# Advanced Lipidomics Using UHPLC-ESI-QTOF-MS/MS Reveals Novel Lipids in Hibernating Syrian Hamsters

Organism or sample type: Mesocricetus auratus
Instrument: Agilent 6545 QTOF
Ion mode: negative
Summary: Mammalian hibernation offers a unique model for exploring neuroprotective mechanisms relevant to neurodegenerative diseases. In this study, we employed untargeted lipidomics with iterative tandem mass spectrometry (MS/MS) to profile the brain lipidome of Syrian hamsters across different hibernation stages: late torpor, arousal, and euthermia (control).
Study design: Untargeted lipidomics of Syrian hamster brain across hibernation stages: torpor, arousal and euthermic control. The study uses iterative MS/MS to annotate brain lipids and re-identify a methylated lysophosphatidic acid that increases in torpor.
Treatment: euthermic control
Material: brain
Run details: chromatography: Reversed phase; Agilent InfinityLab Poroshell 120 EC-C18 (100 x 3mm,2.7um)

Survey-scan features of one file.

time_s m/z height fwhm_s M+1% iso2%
620 120.039 1.1e3 55 - -
620 696.548 1.0e3 32 - -
621 792.553 7.2e3 17 - -
621 794.559 1.2e3 16 - -
621 858.583 1.0e3 11 63 -
621 156.942 1.3e3 34 - -
622 782.613 1.7e3 11 56 -
622 521.274 1.6e3 64 - -
622 151.995 3.1e3 55 - -
622 176.948 1.2e3 25 - -
623 182.970 1.1e3 28 - -
623 158.938 1.1e3 44 - -
623 225.160 3.7e3 112 - -
623 143.991 1.3e3 25 - -
624 849.544 1.1e3 3 - -
624 352.998 9.9e2 25 - -
625 111.004 2.7e3 97 - -
625 997.012 1.4e3 102 - -
625 160.934 9.9e2 32 - -
625 439.320 9.4e2 9 - -
625 796.585 2.2e3 13 54 -
626 941.003 4.7e3 66 - -
626 695.545 1.5e3 32 - -
626 228.938 1.2e3 26 - -
627 511.016 2.4e3 30 - -
627 223.019 1.5e3 31 - -
628 152.991 4.2e3 64 - -
628 387.025 3.0e3 36 - -
628 347.010 2.6e3 31 - -
628 146.967 1.3e3 26 - -
628 142.019 1.1e3 21 - -
628 149.978 1.9e3 33 - -
628 429.013 1.4e3 31 - -
628 102.974 1.0e3 9 - -
629 962.620 1.7e3 11 67 -
629 180.974 1.2e3 39 - -
629 172.830 1.1e3 20 - -
629 168.835 9.0e2 19 - -
629 843.544 9.5e2 10 62 -
630 119.923 2.1e3 51 - -
630 808.628 1.6e3 13 71 34
631 305.022 2.3e3 31 12 -
631 765.528 2.1e3 10 - -
631 170.832 1.4e3 18 - -
631 801.627 1.1e3 11 - -
631 471.280 1.0e3 64 - -
631 154.947 1.1e3 6 - -
631 116.972 9.5e2 22 - -
632 1006.008 1.2e3 31 - -
632 800.624 2.4e3 10 - -
632 988.635 1.5e3 11 60 -
632 427.017 1.1e3 26 - -
632 183.004 1.0e3 33 - -
633 409.404 3.5e3 34 - -
633 593.019 1.9e3 28 23 -
633 174.953 9.7e2 63 - -
634 482.297 9.2e2 43 45 -
635 147.004 1.8e3 34 - -
635 724.527 1.1e3 10 60 -
636 469.026 1.9e3 33 - -
637 803.598 1.8e3 13 - -
637 410.407 1.4e3 34 - -
637 110.007 1.3e3 29 - -
637 612.512 1.1e3 10 53 43
639 636.556 8.1e3 12 49 13
639 914.610 3.1e3 14 47 18
639 802.594 2.5e3 13 - -
639 639.531 2.1e3 13 48 19
640 519.287 1.4e3 59 48 -
640 690.528 1.1e3 9 - -
640 540.267 9.8e2 9 - -
640 715.972 1.7e3 65 - -
641 891.596 1.8e3 13 - -
641 622.270 1.2e3 11 - -
641 600.288 9.0e2 9 - -
641 996.552 2.3e3 11 57 -
641 996.611 1.4e3 14 - -
641 131.034 1.2e3 13 - -
642 835.530 1.1e3 13 - -
642 833.550 5.9e3 10 30 -
643 778.595 4.6e3 12 45 -
643 914.549 4.5e3 11 61 25
643 860.599 1.3e3 10 55 -
643 1078.554 1.3e3 10 60 35
643 997.615 9.7e2 12 - -
643 675.516 2.0e3 10 - -
644 942.005 9.3e2 64 - -
644 518.295 9.1e2 14 - -
645 674.512 4.2e3 10 - -
647 794.545 1.0e3 12 - -
648 116.928 2.3e3 64 - -
648 870.563 1.9e3 13 - -
648 920.504 1.3e3 12 - -
649 791.543 5.1e3 14 - -
649 793.544 2.5e3 13 - -
649 650.302 2.3e3 11 - -
649 832.503 1.6e3 10 - -
649 840.578 1.5e3 34 - -
649 755.566 1.3e3 15 - -
649 546.317 9.0e2 11 - -
649 954.537 1.1e3 13 59 -
649 814.306 9.9e2 11 43 -
650 121.029 1.5e3 32 - -
650 1103.558 1.5e3 12 - -
650 732.305 1.5e3 11 - -
650 872.524 1.4e3 12 53 -
650 817.594 3.7e3 15 - -
650 882.541 3.3e3 11 47 -
650 859.529 2.2e3 10 47 -
650 978.541 1.3e3 12 53 -
650 187.097 1.3e3 84 - -
651 841.582 5.3e3 11 49 14
651 499.451 3.5e3 11 40 -
651 869.559 3.5e3 13 - -
651 964.544 1.5e3 12 52 -
651 1550.091 1.3e3 7 88 63
651 213.185 9.5e2 9 - -
651 894.501 9.4e2 13 63 -
651 1020.552 4.8e3 12 58 -
651 918.633 3.2e3 10 - -
651 1102.554 2.7e3 11 - -
651 1184.556 1.1e3 10 64 -
651 1572.073 1.0e3 8 92 67
652 710.323 1.7e3 11 38 -
652 896.537 1.4e3 11 - -
652 894.623 4.6e3 11 43 -
652 628.320 1.6e3 11 45 -
652 1046.546 1.0e3 9 59 -
653 919.636 1.8e3 10 - -
653 568.298 1.4e3 13 - -
653 810.601 1.3e3 10 65 -
653 792.325 1.4e3 12 - -
654 870.622 1.7e3 16 59 -
654 804.556 1.7e3 10 - -
654 171.065 1.9e3 96 - -
656 828.610 1.6e3 17 - -
656 805.559 1.2e3 11 - -
657 115.920 1.7e3 65 - -
657 226.163 1.1e3 13 - -
658 471.333 1.5e3 112 - -
658 858.619 9.4e2 12 - -
659 395.313 2.9e3 44 - -
659 884.556 1.4e3 12 - -
660 860.565 1.9e3 13 - -
660 941.567 2.5e3 13 43 -
660 829.611 1.1e3 16 - -
661 1022.566 2.0e3 17 62 -
661 648.286 1.8e3 26 - -
661 730.538 2.2e3 12 - -
661 800.559 1.6e3 11 - -
662 861.545 9.5e2 13 - -
662 394.317 9.4e2 50 - -
662 969.620 1.6e3 15 - -
662 1104.567 1.0e3 21 - -
662 708.307 1.0e3 12 - -
662 1050.619 9.4e2 16 81 -
662 798.506 9.0e2 12 - -
663 972.641 3.1e3 9 59 26
663 731.542 1.3e3 10 - -
663 801.563 9.5e2 13 - -
663 946.536 4.1e3 10 - -
663 443.259 1.3e3 46 44 -
663 907.637 1.2e3 22 - -
663 758.486 1.2e3 10 45 -
663 102.931 1.1e3 22 - -
664 940.563 4.4e3 18 - -
664 887.618 2.7e3 17 - -
664 1028.539 2.2e3 10 54 23
664 785.509 1.4e3 17 - -
664 996.010 5.5e3 108 - -
664 968.617 2.2e3 15 - -
664 730.289 1.1e3 26 - -
665 845.582 1.4e3 12 49 31
665 906.633 2.2e3 18 - -
666 842.608 3.3e3 9 38 -
666 947.540 2.2e3 9 - -
666 866.540 1.3e3 11 - -
666 817.560 1.3e3 9 - -
666 455.278 1.2e3 18 - -
666 171.138 9.6e2 17 - -
666 470.278 3.0e3 63 - -
666 806.987 1.0e3 22 - -
667 844.579 2.4e3 11 - -
667 582.369 1.2e3 15 46 -
667 841.603 6.4e3 11 - -
667 886.614 5.6e3 17 - -
667 482.298 1.1e3 16 - -
667 396.315 9.3e2 41 - -
668 1472.148 2.2e3 6 84 50
668 851.549 1.3e3 8 - -
668 855.586 1.2e3 4 - -
669 903.568 3.7e3 7 41 -
669 1016.623 2.7e3 6 55 22
669 815.616 1.7e3 7 - -
669 867.597 1.6e3 13 61 -
669 1082.789 1.5e3 8 - -
669 816.617 7.2e3 7 53 18
669 852.615 7.1e3 8 55 22
669 994.640 4.1e3 7 48 -
669 1062.820 2.6e3 7 67 28
669 1077.839 1.4e3 8 44 -
669 309.172 1.3e3 43 - -
669 180.974 1.2e3 35 - -
669 900.560 1.2e3 8 - -
669 1098.625 1.0e3 5 - -
670 855.632 7.5e3 7 - -
670 768.554 6.3e3 7 42 -
670 870.645 5.8e3 7 47 17
670 898.675 3.7e3 8 54 22
670 850.545 2.7e3 7 - -
670 852.540 2.5e3 8 56 -
670 934.620 2.3e3 7 61 -
670 265.147 1.9e3 35 - -
670 1038.563 1.7e3 6 49 35
670 902.566 5.9e3 7 - -
670 1048.805 2.8e3 7 62 26
670 101.933 2.4e3 91 - -
670 1110.818 1.5e3 8 69 -
670 854.577 1.4e3 9 - -
670 869.647 1.3e3 9 - -
670 1083.792 1.1e3 7 48 -
671 956.560 3.7e3 7 64 24
671 1076.834 2.3e3 8 - -
671 1564.175 1.3e3 6 113 73
671 232.170 9.4e2 32 - -
671 1096.804 2.2e3 7 66 -
672 756.554 1.3e3 10 - -
672 924.692 3.1e3 5 64 -
672 1024.041 2.0e3 62 - -
672 974.557 1.2e3 13 - -
673 960.635 1.7e3 7 69 -
673 1042.639 1.7e3 6 68 -
673 1108.806 1.6e3 5 76 -
673 917.555 1.3e3 11 45 -
673 1590.191 1.3e3 4 105 -
673 895.662 1.2e3 5 - -
673 881.598 1.0e3 4 - -
673 928.670 1.0e3 5 67 -
673 787.592 9.9e2 5 - -
673 893.526 9.3e2 12 - -
673 1136.557 9.0e2 11 - -
673 956.612 7.8e3 4 71 27
673 881.648 6.4e3 5 - -
673 928.582 5.8e3 4 59 -
673 1074.821 3.0e3 5 59 -
673 1088.837 2.4e3 5 71 51
673 1122.820 2.0e3 5 67 37
673 1102.852 2.0e3 5 72 -
673 838.589 1.5e3 3 63 -
673 626.306 1.5e3 12 - -
673 1136.837 1.3e3 5 103 -
673 818.576 1.1e3 8 - -
673 880.637 1.1e3 8 - -
673 292.202 1.0e3 31 - -
674 972.552 5.8e3 12 52 -
674 896.658 5.7e3 5 52 -
674 1054.555 2.3e3 12 60 27
674 878.555 2.1e3 5 50 -
674 784.503 1.9e3 11 - -
674 822.626 1.8e3 5 54 -
674 915.652 1.2e3 9 - -
674 786.508 1.1e3 21 - -
674 1020.656 2.7e3 7 64 -
674 880.592 1.5e3 7 - -
674 906.534 9.7e2 12 53 -
675 703.547 4.0e3 9 - -
675 916.554 2.7e3 12 - -
675 1476.074 2.6e3 7 93 -
675 811.526 2.3e3 11 - -
675 1522.163 2.2e3 5 127 -
675 566.283 1.8e3 13 - -
675 1548.180 7.7e3 4 103 49
676 1454.093 4.4e3 6 86 40
676 824.523 1.6e3 10 61 -
676 1478.091 6.8e3 5 81 40
676 1500.075 3.6e3 6 100 105
676 779.577 2.0e3 8 - -
676 906.746 1.2e3 6 - -
676 812.527 1.2e3 10 - -
677 1524.075 1.8e3 4 97 56
677 862.694 1.7e3 6 - -
677 1582.077 9.7e2 5 106 63
677 1316.085 7.5e3 5 90 42
677 890.727 6.6e3 6 66 29
677 876.711 5.8e3 6 59 25
677 664.566 5.4e3 8 47 -
677 835.542 2.7e3 9 35 -
678 856.742 7.4e3 7 54 23
678 870.758 5.7e3 6 61 24
678 904.742 4.7e3 6 57 -
678 525.467 3.7e3 8 45 -
678 780.555 2.1e3 6 56 -
678 620.362 2.0e3 3 - -
678 126.057 1.7e3 24 - -
678 607.541 1.5e3 6 - -
678 648.497 1.4e3 7 - -
678 830.689 1.4e3 5 51 -
678 848.529 1.2e3 9 60 -
678 847.794 1.1e3 6 - -
678 696.486 7.2e3 7 60 21
678 821.779 7.0e3 6 30 -
678 648.567 5.3e3 6 - -
678 584.541 4.2e3 7 47 -
678 884.773 2.2e3 7 62 -
678 1150.084 2.0e3 4 97 35
678 638.571 1.3e3 8 63 -
678 863.697 1.2e3 6 - -
678 664.515 1.1e3 7 62 104
678 668.544 9.9e2 7 - -
679 592.528 2.5e3 8 43 -
679 130.943 2.5e3 7 - -
679 650.301 1.7e3 7 40 -
679 568.298 1.4e3 7 - -
679 632.542 1.3e3 5 - -
679 644.506 1.1e3 6 - -
679 1319.095 9.2e2 6 - -
679 644.461 5.2e3 7 48 106
679 996.552 4.7e3 6 51 24
679 158.974 3.8e3 7 - -
679 1078.555 1.7e3 8 63 -
679 640.552 1.3e3 9 46 -
679 846.790 1.3e3 7 - -
679 663.569 1.3e3 7 - -
679 638.537 1.0e3 8 - -
680 646.503 2.6e3 6 48 -
680 696.576 1.9e3 8 51 -
680 684.523 1.7e3 7 - -
680 608.559 1.5e3 6 - -
680 305.023 1.4e3 12 - -
680 628.319 1.2e3 7 - -
680 930.537 1.1e3 9 - -
680 692.597 9.8e2 7 - -
680 916.652 9.4e2 4 - -
681 127.054 4.8e3 26 - -
681 654.566 2.3e3 7 50 -
681 609.554 9.6e2 5 - -
681 131.034 9.2e2 17 - -
681 347.010 9.2e2 11 - -
681 1063.651 2.1e3 4 58 -
681 651.476 1.4e3 6 - -
681 793.595 1.2e3 4 - -
681 802.639 1.1e3 7 74 -
681 469.027 9.6e2 7 - -
682 981.649 4.7e3 5 50 19
682 870.622 1.7e3 12 - -
682 635.505 1.3e3 6 58 -
683 764.558 3.5e3 6 - -
683 861.483 1.2e3 5 - -
683 622.540 1.2e3 8 - -
683 880.564 1.0e3 4 - -
683 1066.615 5.9e3 5 62 -
683 859.561 2.1e3 9 70 34
683 925.661 1.6e3 6 55 -
683 757.498 1.5e3 6 47 -
683 924.590 1.1e3 5 67 -
683 303.232 1.1e3 17 - -
683 960.570 1.0e3 4 - -
684 1582.198 1.8e3 4 99 48
684 199.170 1.0e3 94 - -
684 843.657 6.4e3 6 60 18
684 1148.618 2.4e3 5 54 -
684 1060.643 1.2e3 5 75 -
685 894.633 6.0e3 4 51 -
685 938.653 4.2e3 5 - -
685 978.641 3.4e3 6 74 -
685 798.563 1.7e3 5 41 -
685 918.580 1.2e3 8 - -
685 746.569 1.1e3 5 - -
685 393.317 9.5e2 40 - -
685 879.567 9.3e2 4 - -
685 667.598 3.9e3 8 46 -
685 910.622 2.6e3 4 53 -
686 834.605 4.0e3 5 49 -
686 983.017 2.4e3 21 - -
686 888.651 1.3e3 7 60 -
687 885.641 5.1e3 4 61 21
687 936.638 2.8e3 4 56 -
687 803.581 1.6e3 6 - -
687 1608.214 1.5e3 5 99 65
687 1046.672 1.3e3 4 58 -
687 800.620 1.2e3 4 - -
687 909.662 1.1e3 3 - -
687 515.446 9.7e2 7 - -
687 964.669 5.1e3 4 53 21
687 905.583 1.5e3 14 74 -
687 661.522 1.4e3 6 46 -
687 905.648 1.3e3 4 - -
688 868.612 5.4e3 4 47 -
688 950.606 1.1e3 10 - -
688 724.580 9.0e2 20 - -
688 818.612 5.2e3 3 29 -
688 823.582 2.8e3 7 - -
688 656.582 2.8e3 4 46 -
688 802.573 2.1e3 6 - -
688 932.604 1.1e3 4 - -
688 836.567 1.1e3 7 - -
688 884.572 9.6e2 14 - -
689 850.557 1.6e3 6 45 -
689 525.466 2.4e3 5 40 -
689 773.582 2.4e3 5 47 -
